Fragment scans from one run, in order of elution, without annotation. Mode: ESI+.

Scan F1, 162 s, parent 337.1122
120.083 / 0.28,
128.072 / 0.43,
131.064 / 0.21,
142.086 / 0.23,
148.061 / 0.19,
149.074 / 0.27,
179.067 / 0.21,
182.084 / 0.27,
191.136 / 0.20,
201.009 / 0.20,
205.058 / 0.21,
205.101 / 1.00,
208.101 / 0.19,
209.070 / 0.19,
237.039 / 0.20,
243.119 / 0.25,
261.126 / 0.19,
263.981 / 0.26,
264.112 / 0.23,
292.148 / 0.24,
298.031 / 0.21,
298.118 / 0.27,
303.158 / 0.41,
314.964 / 0.21,
317.156 / 0.44,
318.163 / 0.33,
321.173 / 0.19,
335.155 / 0.19

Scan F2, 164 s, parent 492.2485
120.054 / 0.07,
142.068 / 0.09,
201.019 / 0.07,
215.030 / 0.08,
219.017 / 0.09,
237.108 / 0.08,
260.849 / 0.09,
262.889 / 0.06,
291.033 / 0.07,
307.096 / 0.06,
310.911 / 0.06,
316.985 / 0.07,
326.203 / 0.07,
338.190 / 0.07,
342.997 / 0.10,
362.155 / 0.06,
365.097 / 0.07,
369.073 / 0.07,
382.969 / 0.08,
388.795 / 0.07,
391.975 / 0.08,
401.906 / 0.09,
415.158 / 0.06,
416.209 / 0.07,
417.959 / 0.11,
447.155 / 0.09,
480.158 / 0.09,
492.242 / 1.00

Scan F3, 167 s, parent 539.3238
136.076 / 0.09,
171.131 / 0.08,
171.154 / 0.15,
185.094 / 0.09,
204.033 / 0.12,
206.117 / 0.19,
239.181 / 0.13,
259.048 / 0.09,
269.002 / 0.09,
313.113 / 0.11,
317.152 / 0.13,
330.962 / 0.10,
333.090 / 0.11,
371.923 / 0.09,
375.268 / 0.11,
381.006 / 0.11,
393.281 / 0.20,
400.119 / 0.09,
446.092 / 0.11,
449.269 / 0.14,
452.948 / 0.10,
462.996 / 0.10,
467.325 / 0.13,
473.169 / 0.11,
499.339 / 0.10,
537.273 / 0.19,
537.324 / 0.10,
539.321 / 1.00

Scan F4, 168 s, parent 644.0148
151.040 / 0.09,
161.956 / 0.08,
189.047 / 0.11,
201.007 / 0.09,
228.967 / 0.12,
239.115 / 0.09,
269.129 / 0.09,
276.146 / 0.09,
307.959 / 0.11,
331.017 / 0.09,
341.041 / 0.08,
360.926 / 0.10,
388.070 / 0.08,
393.201 / 0.10,
410.273 / 0.08,
463.010 / 0.09,
493.867 / 0.10,
508.187 / 0.09,
508.396 / 0.09,
522.957 / 0.09,
531.493 / 0.08,
557.926 / 0.10,
575.148 / 0.11,
586.306 / 0.08,
602.159 / 0.08,
641.003 / 0.13,
642.335 / 0.14,
644.008 / 1.00

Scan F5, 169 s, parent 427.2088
123.043 / 0.11,
137.061 / 0.11,
154.090 / 0.06,
169.066 / 0.05,
173.133 / 0.06,
185.950 / 0.05,
199.089 / 0.05,
212.143 / 0.06,
215.020 / 0.06,
231.050 / 0.05,
235.087 / 0.05,
244.077 / 0.05,
250.147 / 0.13,
253.157 / 0.21,
258.141 / 0.06,
259.135 / 0.08,
267.171 / 0.14,
303.099 / 0.07,
303.132 / 1.00,
303.196 / 0.05,
304.133 / 0.23,
306.067 / 0.06,
328.060 / 0.07,
342.057 / 0.05,
361.916 / 0.05,
371.166 / 0.06,
393.081 / 0.05,
427.204 / 0.24

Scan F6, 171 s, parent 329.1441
84.053 / 0.08,
86.060 / 0.06,
97.102 / 0.08,
125.058 / 0.07,
161.000 / 0.07,
170.959 / 0.11,
174.896 / 0.07,
188.163 / 0.10,
206.038 / 0.07,
210.055 / 0.08,
215.111 / 0.12,
231.052 / 0.09,
233.063 / 0.13,
240.936 / 0.10,
259.128 / 0.08,
261.033 / 0.07,
267.125 / 0.13,
270.200 / 0.13,
282.077 / 0.08,
282.221 / 0.07,
285.067 / 0.08,
287.730 / 0.07,
303.186 / 0.08,
307.162 / 0.07,
313.153 / 0.11,
327.143 / 0.12,
327.183 / 0.12,
329.146 / 1.00

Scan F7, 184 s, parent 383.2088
136.061 / 0.05,
174.000 / 0.05,
175.089 / 0.05,
186.105 / 0.08,
190.973 / 0.05,
199.110 / 0.12,
214.132 / 0.07,
215.131 / 0.08,
248.092 / 0.06,
259.130 / 0.67,
260.124 / 0.27,
261.135 / 0.12,
266.102 / 0.07,
277.098 / 0.05,
293.067 / 0.05,
313.207 / 0.05,
316.975 / 0.05,
317.054 / 0.05,
331.213 / 0.05,
333.036 / 0.05,
342.895 / 0.05,
349.054 / 0.05,
352.123 / 0.05,
356.924 / 0.05,
369.025 / 0.06,
374.212 / 0.06,
375.243 / 0.05,
383.208 / 1.00

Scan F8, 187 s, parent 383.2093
111.081 / 0.08,
116.078 / 0.07,
120.102 / 0.07,
121.065 / 0.06,
153.067 / 0.08,
171.043 / 0.08,
183.007 / 0.07,
183.080 / 0.07,
184.082 / 0.13,
188.145 / 0.08,
191.099 / 0.06,
193.026 / 0.08,
199.109 / 0.11,
201.126 / 0.07,
225.909 / 0.07,
233.032 / 0.11,
243.132 / 0.07,
244.112 / 0.11,
246.973 / 0.07,
258.127 / 0.08,
259.132 / 1.00,
260.123 / 0.31,
261.141 / 0.09,
281.054 / 0.06,
295.009 / 0.06,
312.988 / 0.07,
323.089 / 0.07,
381.120 / 0.07

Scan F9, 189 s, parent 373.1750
105.057 / 0.05,
132.015 / 0.05,
136.066 / 0.05,
150.058 / 0.05,
150.094 / 0.05,
181.994 / 0.06,
185.004 / 0.05,
204.065 / 0.15,
220.057 / 0.05,
223.988 / 0.05,
243.066 / 0.05,
243.110 / 0.05,
247.935 / 0.06,
249.947 / 0.06,
270.002 / 0.06,
281.978 / 0.06,
302.007 / 0.05,
305.134 / 0.07,
327.128 / 0.09,
333.998 / 0.05,
338.995 / 0.05,
348.161 / 0.05,
349.008 / 0.05,
354.995 / 0.05,
358.013 / 0.13,
362.126 / 0.09,
367.863 / 0.07,
373.175 / 1.00

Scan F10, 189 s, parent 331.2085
107.082 / 0.04,
117.070 / 0.05,
123.113 / 0.04,
126.948 / 0.05,
139.003 / 0.04,
147.076 / 0.04,
149.064 / 0.14,
184.093 / 0.05,
186.003 / 0.06,
195.943 / 0.03,
206.067 / 0.04,
209.103 / 0.05,
209.958 / 0.04,
239.239 / 0.04,
240.003 / 0.04,
257.094 / 0.07,
258.023 / 0.04,
264.957 / 0.05,
267.755 / 0.06,
269.120 / 0.05,
270.209 / 0.06,
286.125 / 0.04,
289.147 / 0.04,
290.072 / 0.04,
299.153 / 0.07,
303.136 / 0.07,
329.202 / 0.11,
331.211 / 1.00

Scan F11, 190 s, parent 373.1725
99.987 / 0.03,
102.054 / 0.04,
119.047 / 0.04,
130.165 / 0.06,
133.994 / 0.04,
138.095 / 0.03,
149.132 / 0.04,
152.110 / 0.04,
179.216 / 0.03,
193.037 / 0.04,
204.062 / 0.13,
205.067 / 0.03,
207.015 / 0.03,
221.099 / 0.04,
224.079 / 0.04,
235.117 / 0.05,
244.988 / 0.04,
281.111 / 0.03,
305.147 / 0.04,
309.666 / 0.04,
327.145 / 0.06,
328.007 / 0.04,
331.166 / 0.05,
349.012 / 0.03,
352.951 / 0.04,
353.835 / 0.04,
371.147 / 0.04,
373.171 / 1.00

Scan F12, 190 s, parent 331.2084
112.077 / 0.05,
124.077 / 0.04,
126.070 / 0.05,
128.036 / 0.04,
137.063 / 0.04,
149.062 / 0.15,
152.071 / 0.05,
166.080 / 0.04,
167.071 / 0.04,
211.037 / 0.05,
219.098 / 0.04,
232.059 / 0.06,
236.101 / 0.06,
246.997 / 0.04,
255.097 / 0.06,
262.098 / 0.04,
266.951 / 0.04,
273.088 / 0.04,
287.978 / 0.05,
288.134 / 0.04,
292.957 / 0.04,
301.303 / 0.05,
307.976 / 0.04,
308.094 / 0.09,
322.002 / 0.06,
329.113 / 0.05,
329.195 / 0.11,
331.208 / 1.00

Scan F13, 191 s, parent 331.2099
84.080 / 0.02,
136.176 / 0.05,
139.035 / 0.04,
149.029 / 0.04,
149.056 / 0.03,
156.903 / 0.02,
193.003 / 0.03,
209.103 / 0.05,
217.150 / 0.03,
229.039 / 0.03,
232.031 / 0.03,
235.051 / 0.03,
237.096 / 0.03,
240.096 / 0.05,
252.972 / 0.05,
254.125 / 0.03,
255.172 / 0.03,
258.070 / 0.04,
266.949 / 0.04,
270.105 / 0.03,
270.899 / 0.03,
288.071 / 0.03,
290.156 / 0.03,
291.881 / 0.03,
315.082 / 0.03,
321.139 / 0.03,
329.191 / 0.15,
331.209 / 1.00

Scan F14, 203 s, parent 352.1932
124.074 / 0.11,
129.053 / 0.02,
136.077 / 0.11,
137.061 / 0.02,
137.080 / 0.02,
141.031 / 0.02,
164.071 / 0.56,
165.072 / 0.05,
169.093 / 0.02,
182.081 / 1.00,
183.086 / 0.03,
321.011 / 0.03,
323.970 / 0.02

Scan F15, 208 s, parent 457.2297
101.000 / 0.09,
110.068 / 0.10,
123.048 / 0.21,
123.108 / 0.13,
125.050 / 0.16,
151.076 / 1.00,
152.077 / 0.15,
187.099 / 0.12,
189.094 / 0.11,
196.042 / 0.13,
203.929 / 0.09,
224.987 / 0.12,
237.071 / 0.12,
248.013 / 0.10,
252.085 / 0.10,
252.901 / 0.09,
254.035 / 0.10,
301.100 / 0.09,
303.131 / 0.11,
307.035 / 0.10,
315.899 / 0.09,
328.063 / 0.10,
352.291 / 0.10,
367.237 / 0.13,
397.215 / 0.11,
397.353 / 0.10,
436.219 / 0.12,
437.154 / 0.10

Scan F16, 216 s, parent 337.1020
96.079 / 0.05,
117.090 / 0.06,
121.031 / 0.04,
124.081 / 0.06,
125.077 / 0.06,
126.092 / 0.05,
146.118 / 0.05,
147.046 / 0.07,
176.091 / 0.07,
200.060 / 0.06,
207.090 / 0.05,
218.891 / 0.04,
221.003 / 0.04,
222.020 / 0.07,
236.965 / 0.04,
244.119 / 0.04,
255.951 / 0.04,
262.104 / 0.10,
269.131 / 0.04,
292.162 / 0.04,
301.958 / 0.04,
303.132 / 0.04,
303.834 / 0.04,
315.137 / 0.05,
318.061 / 0.05,
321.079 / 0.06,
324.143 / 0.29,
337.107 / 1.00

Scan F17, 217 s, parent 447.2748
106.035 / 0.08,
112.080 / 0.06,
123.073 / 0.07,
125.082 / 0.07,
137.068 / 0.09,
147.117 / 0.06,
160.075 / 0.07,
164.110 / 0.07,
167.068 / 0.06,
179.960 / 0.07,
182.110 / 0.07,
203.054 / 0.06,
247.064 / 0.06,
249.925 / 0.06,
263.999 / 0.06,
285.175 / 0.12,
309.115 / 0.06,
320.137 / 0.08,
327.072 / 0.07,
334.098 / 0.06,
338.202 / 0.06,
357.654 / 0.13,
364.146 / 0.10,
414.352 / 0.09,
428.982 / 0.06,
445.284 / 0.08,
445.327 / 0.08,
447.273 / 1.00

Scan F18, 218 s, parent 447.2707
76.038 / 0.07,
110.036 / 0.11,
137.059 / 0.22,
149.059 / 0.07,
151.101 / 0.08,
166.093 / 0.13,
185.987 / 0.07,
187.031 / 0.08,
193.038 / 0.11,
246.054 / 0.08,
256.060 / 0.10,
286.117 / 0.08,
315.036 / 0.08,
315.141 / 0.11,
319.201 / 0.16,
323.918 / 0.08,
332.224 / 0.07,
368.983 / 0.08,
395.313 / 0.08,
397.315 / 0.08,
399.974 / 0.09,
408.070 / 0.09,
410.066 / 0.10,
411.074 / 0.08,
416.229 / 0.08,
426.754 / 0.16,
427.275 / 0.09,
447.271 / 1.00

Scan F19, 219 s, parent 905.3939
86.100 / 0.04,
134.016 / 0.03,
255.205 / 0.03,
289.153 / 0.04,
471.304 / 0.03,
480.141 / 0.03,
490.085 / 0.03,
535.056 / 0.03,
560.232 / 0.03,
571.418 / 0.05,
577.164 / 0.03,
582.902 / 0.03,
597.209 / 0.04,
599.228 / 0.05,
611.232 / 0.04,
611.640 / 0.03,
612.230 / 0.04,
619.996 / 0.03,
668.214 / 0.03,
683.276 / 0.04,
705.260 / 0.04,
732.053 / 0.04,
767.323 / 0.04,
787.187 / 0.04,
800.801 / 0.03,
855.333 / 0.03,
874.966 / 0.03,
905.399 / 1.00

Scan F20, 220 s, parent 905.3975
136.073 / 0.09,
239.097 / 0.09,
292.120 / 0.10,
395.466 / 0.09,
407.110 / 0.14,
413.767 / 0.09,
470.919 / 0.12,
472.881 / 0.09,
477.184 / 0.11,
509.195 / 0.09,
543.643 / 0.09,
561.629 / 0.09,
569.074 / 0.10,
598.224 / 0.15,
611.069 / 0.10,
642.115 / 0.09,
661.215 / 0.12,
662.184 / 0.09,
723.629 / 0.12,
768.325 / 0.11,
768.751 / 0.10,
769.572 / 0.13,
803.916 / 0.10,
832.069 / 0.12,
868.436 / 0.09,
882.791 / 0.12,
903.392 / 0.14,
905.384 / 1.00

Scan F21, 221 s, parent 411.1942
124.078 / 0.07,
193.050 / 0.07,
200.107 / 0.08,
201.101 / 0.08,
209.101 / 0.08,
214.134 / 0.08,
243.112 / 0.09,
244.126 / 0.19,
245.130 / 0.32,
246.141 / 0.12,
259.142 / 0.08,
273.150 / 0.07,
287.139 / 0.48,
288.149 / 0.12,
296.015 / 0.08,
304.133 / 0.14,
305.149 / 1.00,
306.154 / 0.18,
306.966 / 0.07,
307.157 / 0.11,
313.207 / 0.08,
371.194 / 0.08,
375.119 / 0.07,
396.488 / 0.08,
400.126 / 0.07,
409.208 / 0.21,
409.247 / 0.08,
409.348 / 0.08

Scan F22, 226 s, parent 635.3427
208.088 / 0.10,
243.098 / 0.10,
267.169 / 0.11,
293.151 / 0.17,
299.140 / 0.14,
341.664 / 0.13,
345.191 / 0.10,
346.188 / 0.17,
387.192 / 1.00,
388.198 / 0.13,
389.700 / 0.14,
407.845 / 0.12,
410.995 / 0.11,
460.135 / 0.12,
464.223 / 0.26,
465.225 / 0.33,
480.562 / 0.11,
511.261 / 0.36,
514.519 / 0.10,
578.147 / 0.11,
578.329 / 0.12,
589.247 / 0.11,
589.299 / 0.70,
590.313 / 0.10,
599.347 / 0.10,
632.278 / 0.11,
632.342 / 0.13,
635.349 / 0.36

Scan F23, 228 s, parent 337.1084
95.048 / 0.05,
125.084 / 0.07,
134.103 / 0.05,
179.846 / 0.04,
189.041 / 0.04,
229.138 / 0.05,
231.027 / 0.03,
235.094 / 0.03,
235.115 / 0.06,
240.048 / 0.05,
242.103 / 0.04,
249.155 / 0.05,
259.119 / 0.04,
261.011 / 0.04,
262.105 / 0.04,
262.954 / 0.04,
293.975 / 0.03,
302.160 / 0.04,
305.126 / 0.04,
305.203 / 0.06,
315.132 / 0.12,
324.142 / 0.12,
324.662 / 0.07,
325.144 / 0.04,
332.213 / 0.03,
335.072 / 0.05,
335.174 / 0.04,
337.107 / 1.00

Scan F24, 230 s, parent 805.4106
136.073 / 0.06,
171.115 / 0.07,
230.113 / 0.06,
258.117 / 0.06,
263.126 / 0.06,
286.142 / 0.06,
303.172 / 0.29,
331.262 / 0.06,
331.343 / 0.06,
343.127 / 0.08,
343.165 / 1.00,
344.165 / 0.10,
436.201 / 0.06,
439.004 / 0.06,
439.948 / 0.07,
468.248 / 0.09,
475.977 / 0.06,
566.406 / 0.08,
591.306 / 0.30,
592.314 / 0.13,
606.799 / 0.06,
613.342 / 0.06,
627.022 / 0.07,
640.001 / 0.06,
642.323 / 0.07,
683.188 / 0.07,
716.151 / 0.07,
725.538 / 0.06

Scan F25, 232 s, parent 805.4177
133.055 / 0.09,
149.039 / 0.10,
180.099 / 0.20,
240.116 / 0.08,
272.136 / 0.09,
284.131 / 0.08,
293.143 / 0.11,
301.156 / 0.10,
303.168 / 0.62,
342.061 / 0.09,
343.168 / 1.00,
344.165 / 0.26,
345.178 / 0.11,
346.092 / 0.08,
437.208 / 0.16,
463.115 / 0.11,
499.780 / 0.14,
535.248 / 0.08,
579.708 / 0.13,
589.296 / 0.12,
590.303 / 0.09,
591.315 / 0.63,
592.329 / 0.22,
664.334 / 0.10,
744.435 / 0.09,
766.252 / 0.09,
803.416 / 0.10,
805.413 / 0.15

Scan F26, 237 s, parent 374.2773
93.069 / 0.03,
131.084 / 0.04,
133.101 / 0.03,
145.103 / 0.03,
157.098 / 0.04,
159.117 / 0.06,
167.110 / 0.03,
171.115 / 0.03,
173.128 / 0.03,
185.135 / 0.04,
187.147 / 0.03,
199.149 / 0.03,
213.164 / 0.08,
214.164 / 0.04,
225.167 / 0.03,
227.184 / 0.03,
237.168 / 0.03,
245.151 / 0.04,
247.167 / 0.06,
273.185 / 0.05,
319.240 / 0.03,
337.253 / 0.05,
338.253 / 0.05,
355.264 / 1.00,
356.222 / 0.03,
356.264 / 0.27,
357.267 / 0.05,
374.280 / 0.13

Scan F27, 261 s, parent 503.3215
159.115 / 0.09,
200.161 / 0.08,
211.137 / 0.08,
243.226 / 0.15,
245.082 / 0.10,
251.072 / 0.10,
278.110 / 0.09,
281.186 / 0.10,
286.987 / 0.09,
289.148 / 0.09,
313.136 / 0.11,
319.301 / 0.10,
324.145 / 0.09,
326.095 / 0.10,
343.249 / 0.09,
406.032 / 0.09,
412.863 / 0.14,
427.936 / 0.10,
428.684 / 0.12,
450.392 / 0.09,
452.297 / 0.10,
472.964 / 0.11,
481.040 / 0.12,
485.129 / 0.11,
500.243 / 0.15,
501.054 / 0.10,
501.238 / 0.14,
503.316 / 1.00

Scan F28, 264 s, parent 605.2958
148.074 / 0.29,
166.086 / 0.68,
197.051 / 0.10,
210.111 / 0.09,
212.108 / 0.12,
213.137 / 0.11,
227.115 / 0.23,
229.130 / 0.32,
230.132 / 0.12,
242.077 / 0.12,
274.133 / 0.13,
289.155 / 1.00,
290.156 / 0.36,
291.165 / 0.85,
292.176 / 0.10,
301.966 / 0.11,
426.306 / 0.12,
429.998 / 0.11,
432.857 / 0.11,
462.206 / 0.20,
467.177 / 0.11,
540.040 / 0.13,
547.064 / 0.12,
548.091 / 0.10,
561.039 / 0.12,
568.579 / 0.11,
573.770 / 0.11,
605.291 / 0.56

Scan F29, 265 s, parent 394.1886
119.084 / 0.24,
121.098 / 0.24,
144.089 / 0.28,
146.102 / 0.24,
154.997 / 0.24,
180.082 / 0.51,
188.917 / 0.30,
189.044 / 0.27,
193.963 / 0.29,
196.076 / 0.40,
201.005 / 0.31,
212.107 / 0.23,
229.142 / 0.24,
238.882 / 0.33,
257.199 / 0.26,
263.131 / 0.27,
265.944 / 0.23,
290.109 / 0.24,
290.139 / 0.24,
314.193 / 0.34,
317.162 / 0.47,
324.155 / 0.23,
331.234 / 0.31,
337.000 / 0.26,
351.171 / 0.26,
357.274 / 0.40,
365.146 / 0.26,
394.188 / 1.00

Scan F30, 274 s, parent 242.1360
91.056 / 0.06,
105.066 / 0.09,
123.040 / 0.08,
123.076 / 0.05,
136.934 / 0.06,
138.897 / 0.10,
144.091 / 0.07,
169.069 / 0.15,
170.079 / 0.12,
171.086 / 0.18,
172.078 / 0.08,
174.960 / 0.09,
179.085 / 0.06,
185.054 / 0.06,
191.070 / 0.05,
196.089 / 0.10,
197.045 / 0.06,
197.107 / 0.10,
197.161 / 0.07,
199.101 / 0.06,
203.056 / 0.07,
203.104 / 0.15,
205.093 / 0.07,
206.110 / 0.06,
215.118 / 0.08,
224.122 / 0.31,
233.131 / 1.00,
242.137 / 0.51

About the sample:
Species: Homo sapiens
Instrument: impact
Study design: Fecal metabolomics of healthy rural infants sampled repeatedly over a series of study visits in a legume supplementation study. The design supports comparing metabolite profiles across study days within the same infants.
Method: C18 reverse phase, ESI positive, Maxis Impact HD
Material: feces
Time: day 12
Extract: ethanol-water (9:1)
Clinical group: healthy
Data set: Malawi Legume Study
Repository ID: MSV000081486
